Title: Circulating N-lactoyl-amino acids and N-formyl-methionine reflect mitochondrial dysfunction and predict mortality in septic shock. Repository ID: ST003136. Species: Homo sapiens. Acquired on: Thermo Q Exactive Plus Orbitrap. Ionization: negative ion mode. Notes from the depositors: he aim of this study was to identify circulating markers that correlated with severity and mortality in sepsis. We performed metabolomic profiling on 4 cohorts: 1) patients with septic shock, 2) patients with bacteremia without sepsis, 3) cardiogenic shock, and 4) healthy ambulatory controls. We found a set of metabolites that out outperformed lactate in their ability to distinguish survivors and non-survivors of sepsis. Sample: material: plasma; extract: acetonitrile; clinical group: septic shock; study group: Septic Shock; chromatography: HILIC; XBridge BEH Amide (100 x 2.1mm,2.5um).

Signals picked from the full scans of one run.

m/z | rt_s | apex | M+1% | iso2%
140.009 | 360 | 1.9e5 | - | -
113.036 | 360 | 1.8e5 | - | -
763.069 | 360 | 1.4e5 | - | -
126.017 | 360 | 1.4e5 | - | -
213.049 | 361 | 9.9e5 | - | -
113.993 | 361 | 3.4e5 | - | -
377.055 | 361 | 2.4e5 | - | -
286.973 | 362 | 1.9e5 | - | -
278.986 | 362 | 1.4e5 | - | -
275.039 | 363 | 1.0e6 | - | -
319.052 | 363 | 8.9e5 | - | -
140.992 | 363 | 7.1e5 | - | -
331.000 | 363 | 1.7e5 | - | -
141.045 | 365 | 3.2e5 | - | -
318.069 | 365 | 2.4e5 | - | -
598.955 | 365 | 2.2e5 | - | -
328.000 | 365 | 1.8e5 | - | -
226.028 | 365 | 1.8e5 | - | -
131.035 | 365 | 1.3e5 | - | -
115.040 | 365 | 1.0e5 | - | -
250.031 | 366 | 5.3e5 | - | -
204.971 | 366 | 2.2e5 | - | -
95.025 | 366 | 1.8e5 | - | -
680.958 | 367 | 7.8e5 | - | -
256.091 | 367 | 5.0e5 | - | -
174.088 | 367 | 4.0e5 | - | -
141.063 | 367 | 3.0e5 | - | -
304.963 | 367 | 2.5e5 | - | -
838.544 | 367 | 1.6e5 | - | -
140.108 | 368 | 5.2e5 | - | -
141.935 | 368 | 5.2e5 | - | -
838.043 | 368 | 4.1e5 | - | -
920.046 | 368 | 3.3e5 | - | -
710.981 | 368 | 2.8e5 | - | -
961.548 | 368 | 2.2e5 | - | -
845.466 | 368 | 2.0e5 | - | -
292.011 | 368 | 1.9e5 | - | -
891.025 | 369 | 6.2e5 | - | -
669.480 | 369 | 5.2e5 | - | -
144.025 | 369 | 4.3e5 | - | -
967.967 | 369 | 3.9e5 | - | -
897.509 | 369 | 2.9e5 | - | -
645.016 | 369 | 2.7e5 | - | -
996.989 | 369 | 2.6e5 | - | -
174.037 | 369 | 2.3e5 | - | -
856.944 | 369 | 2.2e5 | - | -
587.476 | 369 | 2.1e5 | - | -
763.463 | 369 | 2.1e5 | - | -
614.986 | 370 | 1.0e6 | - | -
209.004 | 370 | 9.8e5 | - | -
264.016 | 370 | 9.5e5 | - | -
142.996 | 370 | 9.4e5 | - | -
532.983 | 370 | 7.7e5 | - | -
850.023 | 370 | 5.5e5 | - | -
635.992 | 370 | 4.9e5 | - | -
803.962 | 370 | 4.4e5 | 75 | -
97.027 | 370 | 4.0e5 | - | -
81.991 | 370 | 3.9e5 | - | -
305.052 | 370 | 3.7e5 | - | -
545.973 | 370 | 3.4e5 | - | -
884.956 | 370 | 3.4e5 | - | -
639.956 | 370 | 3.1e5 | - | -
802.954 | 370 | 2.5e5 | - | -
124.999 | 370 | 1.9e5 | - | -
91.226 | 370 | 1.7e5 | - | -
70.451 | 370 | 1.5e5 | - | -
691.193 | 370 | 1.5e5 | - | -
961.048 | 371 | 9.4e5 | 40 | -
778.993 | 371 | 8.4e5 | - | -
469.064 | 371 | 5.4e5 | - | -
106.986 | 371 | 5.1e5 | - | -
860.995 | 371 | 4.9e5 | - | -
79.451 | 371 | 4.6e5 | - | -
914.987 | 371 | 4.4e5 | - | -
647.972 | 371 | 3.7e5 | - | -
553.013 | 371 | 3.7e5 | - | -
944.006 | 371 | 3.6e5 | - | -
879.545 | 371 | 3.0e5 | - | -
729.975 | 371 | 2.9e5 | - | -
966.959 | 371 | 2.8e5 | - | -
469.002 | 371 | 2.8e5 | - | -
289.012 | 371 | 2.5e5 | - | -
99.008 | 371 | 2.0e5 | - | -
850.524 | 371 | 2.0e5 | - | -
88.563 | 371 | 1.7e5 | - | -
627.976 | 373 | 1.1e6 | - | -
926.968 | 373 | 1.0e6 | - | -
791.983 | 373 | 1.0e6 | - | -
586.974 | 373 | 9.6e5 | - | -
762.961 | 373 | 9.6e5 | - | -
862.002 | 373 | 8.6e5 | 58 | -
616.497 | 373 | 7.6e5 | 74 | -
657.499 | 373 | 7.0e5 | - | -
739.502 | 373 | 6.9e5 | - | -
594.990 | 373 | 5.5e5 | - | -
721.959 | 373 | 4.5e5 | - | -
821.505 | 373 | 4.2e5 | - | -
932.026 | 373 | 4.1e5 | - | -
792.484 | 373 | 4.0e5 | - | -
833.486 | 373 | 4.0e5 | - | -
